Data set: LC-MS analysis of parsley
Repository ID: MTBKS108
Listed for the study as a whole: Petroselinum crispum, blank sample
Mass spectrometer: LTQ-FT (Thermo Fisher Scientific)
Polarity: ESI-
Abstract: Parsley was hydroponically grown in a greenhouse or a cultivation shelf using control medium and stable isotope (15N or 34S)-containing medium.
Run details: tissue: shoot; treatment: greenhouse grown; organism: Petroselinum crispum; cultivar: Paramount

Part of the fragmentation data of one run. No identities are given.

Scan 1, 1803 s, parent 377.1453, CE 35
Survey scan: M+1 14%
# STRONG (over 33%)
331.0594
# MEDIUM (8 to 33%)
213.1015 285.0490 341.2382 359.2703 316.9244 325.1638 333.0990
# WEAK (up to 8%)
308.9694 241.1138 215.1316 223.2159 322.9973 303.0934 346.3811 232.7538 289.0066 343.3379 319.2913 158.9398 314.9492 305.0031

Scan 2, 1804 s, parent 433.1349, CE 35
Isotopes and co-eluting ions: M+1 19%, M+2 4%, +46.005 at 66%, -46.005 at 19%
# STRONG (over 33%)
301.1826
# MEDIUM (8 to 33%)
161.0199 306.0460 139.0681
# WEAK (up to 8%)
158.8569 123.9903 395.1370 307.1277 304.2095 223.0642 180.9596 414.2079

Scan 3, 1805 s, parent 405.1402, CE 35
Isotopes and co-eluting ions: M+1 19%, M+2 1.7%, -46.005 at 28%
# STRONG (over 33%)
359.2026
# MEDIUM (8 to 33%)
243.1489 345.2884
# WEAK (up to 8%)
317.2867 183.0916 178.9917 160.9634 387.0486 225.1977 388.7574 290.0770 130.8419 285.0533 344.1088 360.9254

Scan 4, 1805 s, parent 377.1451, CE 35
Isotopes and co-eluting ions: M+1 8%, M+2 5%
# STRONG (over 33%)
331.1331
# MEDIUM (8 to 33%)
213.2638 285.1620 223.0616 308.9980 317.0490 215.1457 325.1502 343.0414
# WEAK (up to 8%)
359.3013 124.9500 286.9093 166.0939 315.2107 341.1122 345.2679 357.3324 281.2347 272.1661 153.1909 329.0681 160.9702 335.0403 333.3516 197.2512 259.0315 293.2741 282.3195 141.1351 299.1451 119.0202 289.1681 130.1672

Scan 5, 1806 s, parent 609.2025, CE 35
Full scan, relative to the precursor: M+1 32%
# STRONG (over 33%)
309.1398 565.2538 447.1470 591.3171 563.0266
# MEDIUM (8 to 33%)
491.1683 207.0171 592.2490 459.2330 387.0961 475.3040
# WEAK (up to 8%)
579.0485 548.7330 573.2409 600.4689 471.3939 477.3488 433.1664 326.8409 175.2230 519.2641 224.7925 545.5115 523.2929 293.0655 527.0766 329.2902 463.2390 495.3740 422.3073 265.1013 552.3530 503.2036 288.7997 231.0747 373.0927

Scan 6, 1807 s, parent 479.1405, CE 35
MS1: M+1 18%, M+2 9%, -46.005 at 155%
# STRONG (over 33%)
461.1089 433.0766 363.2744 417.1467 435.1197 394.9921
# MEDIUM (8 to 33%)
413.3058 369.2728 359.1480 419.3460 315.2440 271.2558 299.1021 203.8257 345.0939 351.3294 141.0248 306.8470 360.2422 342.0653
# WEAK (up to 8%)
427.3202 196.1220 361.2934 214.9009 339.1494 153.1658 404.1004 373.2200 237.8636 420.3574 175.0929 382.9984 388.9874 374.3057 228.2469 331.7652

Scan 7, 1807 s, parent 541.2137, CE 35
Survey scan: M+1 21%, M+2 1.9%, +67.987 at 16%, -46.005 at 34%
# STRONG (over 33%)
496.2446
# MEDIUM (8 to 33%)
524.3597 495.1245 523.3245
# WEAK (up to 8%)
380.2876 479.9821 497.4097 499.2035 512.1249 335.1705 502.6926 386.9481 498.2394 360.1937 525.3254 482.3882 522.1741

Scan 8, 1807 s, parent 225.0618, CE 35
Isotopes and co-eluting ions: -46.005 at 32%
# STRONG (over 33%)
181.1147 178.9542
# MEDIUM (8 to 33%)
207.0883
# WEAK (up to 8%)
209.0938 163.0635 182.1218 165.0801

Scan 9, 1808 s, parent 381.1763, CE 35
# STRONG (over 33%)
363.1965 335.1543
# MEDIUM (8 to 33%)
240.9823 309.1963 146.1330 291.1456 308.2331 147.0243
# WEAK (up to 8%)
219.0328 201.1122 189.0161 337.2456 290.1162 321.3352 161.0833 292.1978 345.0012 323.2034 248.9166

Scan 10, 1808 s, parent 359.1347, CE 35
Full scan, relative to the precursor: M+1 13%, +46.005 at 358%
# STRONG (over 33%)
341.1962 197.0831 344.0529
# MEDIUM (8 to 33%)
297.1040 315.2950 160.9756 209.0147
# WEAK (up to 8%)
177.9767 231.1420 284.9157 298.9604 238.9854 179.1940 271.2676 281.1397 185.1674 194.9781 298.1017

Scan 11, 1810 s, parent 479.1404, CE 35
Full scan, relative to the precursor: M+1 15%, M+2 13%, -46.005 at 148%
# STRONG (over 33%)
363.0679 461.1567 433.2196 417.1987
# MEDIUM (8 to 33%)
413.3596 435.2109 281.3272 395.2523 347.1909 399.1752 382.1669 351.2325 365.4338 179.0216
# WEAK (up to 8%)
445.4832 323.2606 408.2626 411.2338 143.1180 338.2018 260.0542 444.7018 322.2566 402.9300 206.9530 427.3442 388.3310 343.1109 389.2747 238.1320 381.1027 271.1122 359.3336 185.1725 340.7642 149.1604

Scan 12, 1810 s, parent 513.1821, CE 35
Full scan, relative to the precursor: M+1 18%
# STRONG (over 33%)
351.0878
# MEDIUM (8 to 33%)
291.1508 189.0789
# WEAK (up to 8%)
341.0522 261.1054 231.1308 440.2656 467.3054 170.9557 495.1419

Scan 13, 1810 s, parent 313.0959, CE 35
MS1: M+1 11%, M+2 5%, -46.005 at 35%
# STRONG (over 33%)
295.1144 297.9999 267.2271 151.0889 223.0727
# MEDIUM (8 to 33%)
253.0125 139.0257 269.1687 136.1042 219.2282 268.1840 285.2796
# WEAK (up to 8%)
205.2531 141.1530 162.9860 213.0878 208.9954 229.1435 127.1465 230.2097 270.1803

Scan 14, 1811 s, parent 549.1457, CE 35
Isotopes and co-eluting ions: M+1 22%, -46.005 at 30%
# STRONG (over 33%)
337.2057 193.1082 341.2159 355.1600
# MEDIUM (8 to 33%)
517.2305 503.0468 531.3011 433.2471 505.0395 530.4178
# WEAK (up to 8%)
359.1837 235.0248 487.3318 179.0643 500.9479 387.0364 512.3031 465.1650 519.3881 344.0840 175.0513 292.0455 416.4069 500.2502

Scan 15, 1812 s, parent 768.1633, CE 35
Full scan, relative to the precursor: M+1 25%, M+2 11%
# STRONG (over 33%)
750.1967 734.2204 716.1308
# MEDIUM (8 to 33%)
639.0616 605.2139 702.2596
# WEAK (up to 8%)
690.3962 732.1327 684.2051 573.2202 536.0640 672.2974 407.0801 587.1938 621.2492 647.2690 518.2142 698.2065 658.2447 429.1694 666.2640 486.1660 693.1763 706.0952 552.2748 504.2685 461.1221

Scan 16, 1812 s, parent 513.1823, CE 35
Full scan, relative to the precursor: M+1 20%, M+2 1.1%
# STRONG (over 33%)
351.1064
# MEDIUM (8 to 33%)
291.1223 189.1121
# WEAK (up to 8%)
261.0314 341.1924 231.0865

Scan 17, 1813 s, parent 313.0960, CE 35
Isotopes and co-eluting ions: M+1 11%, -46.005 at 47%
# STRONG (over 33%)
151.0096 298.1411 269.1811 295.2867 253.1380
# MEDIUM (8 to 33%)
148.9894 251.2604 173.0534 129.0474 142.8328 184.2036 198.8629 228.1380 270.1884 194.8901 219.2241 278.3088 227.2588 149.8735
# WEAK (up to 8%)
223.1555 214.2081 179.1069

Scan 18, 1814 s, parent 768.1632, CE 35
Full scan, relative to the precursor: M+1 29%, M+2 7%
# STRONG (over 33%)
750.1624 734.2679 716.1602
# MEDIUM (8 to 33%)
605.1385 639.2748 702.2607 684.2258 690.3289 573.2476
# WEAK (up to 8%)
732.1050 536.1553 518.1889 429.2230 587.1848 672.2865 698.0250 621.2292 706.0981 407.1783 647.1548 638.5972 461.0938 486.2453 693.1474 555.3369 570.1370 658.2463 659.2617 571.1600

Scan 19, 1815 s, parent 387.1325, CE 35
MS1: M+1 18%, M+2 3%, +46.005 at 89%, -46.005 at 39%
# STRONG (over 33%)
341.0959
# MEDIUM (8 to 33%)
369.1752 323.3245
# WEAK (up to 8%)
306.9558 249.1779 299.9940 207.2050 315.2415 342.9968 284.9421 225.0712 267.0643 149.1932 299.0222 235.0157 284.3162 124.8518 359.2745 237.1595 126.1394 130.9857

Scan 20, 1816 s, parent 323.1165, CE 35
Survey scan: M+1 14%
# STRONG (over 33%)
307.1585 305.0925 171.0615 173.0729
# MEDIUM (8 to 33%)
182.9556 144.9919 143.0492 159.0368 147.0715 155.0348 125.0057 161.0784
# WEAK (up to 8%)
126.9183 141.0504 201.0701 100.9684 289.0787 116.9448 118.9462 157.1162 129.0432 218.9297 113.0473 202.9724 92.8843 96.9361 189.0263 131.0673 106.8997

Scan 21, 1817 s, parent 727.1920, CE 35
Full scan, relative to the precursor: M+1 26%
# STRONG (over 33%)
709.1414
# MEDIUM (8 to 33%)
623.2044
# WEAK (up to 8%)
405.0627 387.1747 303.0389 321.0811 667.2493

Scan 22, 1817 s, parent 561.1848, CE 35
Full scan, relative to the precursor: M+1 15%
# STRONG (over 33%)
543.2173
# MEDIUM (8 to 33%)
525.1637 367.2111
# WEAK (up to 8%)
507.1589 463.1288 351.2491

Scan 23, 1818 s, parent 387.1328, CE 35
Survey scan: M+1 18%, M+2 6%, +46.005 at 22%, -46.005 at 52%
# STRONG (over 33%)
341.1822
# MEDIUM (8 to 33%)
369.3511 323.0413
# WEAK (up to 8%)
224.9862 355.3723 296.8226 223.0241 149.0715 271.1644 357.3020 327.1635 370.3759 130.8862 251.0711 267.0336

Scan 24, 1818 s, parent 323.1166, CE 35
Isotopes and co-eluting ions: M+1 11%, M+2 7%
# STRONG (over 33%)
307.1161 305.1662 170.9572
# MEDIUM (8 to 33%)
173.0856 183.0687 125.0616 145.0493 159.0189 147.0905 143.0558 155.0498 126.9883 161.0139
# WEAK (up to 8%)
218.9068 201.1567 141.0060 92.9295 116.9188 96.9957 106.9927 203.0087 289.2290 188.9571 277.0650 156.9759 129.0833 279.2212 262.9679

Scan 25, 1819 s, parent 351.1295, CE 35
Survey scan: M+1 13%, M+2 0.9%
# STRONG (over 33%)
189.0168 291.0851
# MEDIUM (8 to 33%)
261.0097 170.9722 231.1750 127.0753
# WEAK (up to 8%)
333.1777 321.2535 129.0561 212.9610

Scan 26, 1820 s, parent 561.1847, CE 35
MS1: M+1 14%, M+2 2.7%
# STRONG (over 33%)
543.2453
# MEDIUM (8 to 33%)
525.2224 367.1610
# WEAK (up to 8%)
507.3165 351.2635 463.1247 517.0470 349.2243

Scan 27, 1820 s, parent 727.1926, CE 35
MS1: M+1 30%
# STRONG (over 33%)
709.1589
# MEDIUM (8 to 33%)
623.2430
# WEAK (up to 8%)
387.1379 405.0282 321.0285 303.2110

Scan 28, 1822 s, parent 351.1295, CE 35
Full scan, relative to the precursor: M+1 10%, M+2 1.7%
# STRONG (over 33%)
189.0749 291.1127 261.1268
# MEDIUM (8 to 33%)
171.0279 231.0420 127.0532
# WEAK (up to 8%)
333.1620 321.2258

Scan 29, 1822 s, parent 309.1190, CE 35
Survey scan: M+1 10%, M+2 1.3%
# STRONG (over 33%)
147.0256
# MEDIUM (8 to 33%)
118.9180 101.0172
# WEAK (up to 8%)
113.0134 189.0831 129.0693 142.9973 130.9533 263.1062 291.2160 178.8722 181.1103 161.1609

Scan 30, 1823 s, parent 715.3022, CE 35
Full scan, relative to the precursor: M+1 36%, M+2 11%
# STRONG (over 33%)
697.2932 669.2250 404.3526 696.4049 567.3234
# MEDIUM (8 to 33%)
455.1339 671.4489 467.3898 692.9221 417.0941 576.1811 493.4731 625.3759 557.4193 594.0870 399.1577 419.1246 351.1343 632.6652 367.2501 526.3027 445.9720 649.3318 670.4736 305.9196 561.3499 285.2486 553.2849 685.0092 705.6909 304.1501 435.5094 509.0689
# WEAK (up to 8%)
611.3295 683.9280 488.8790
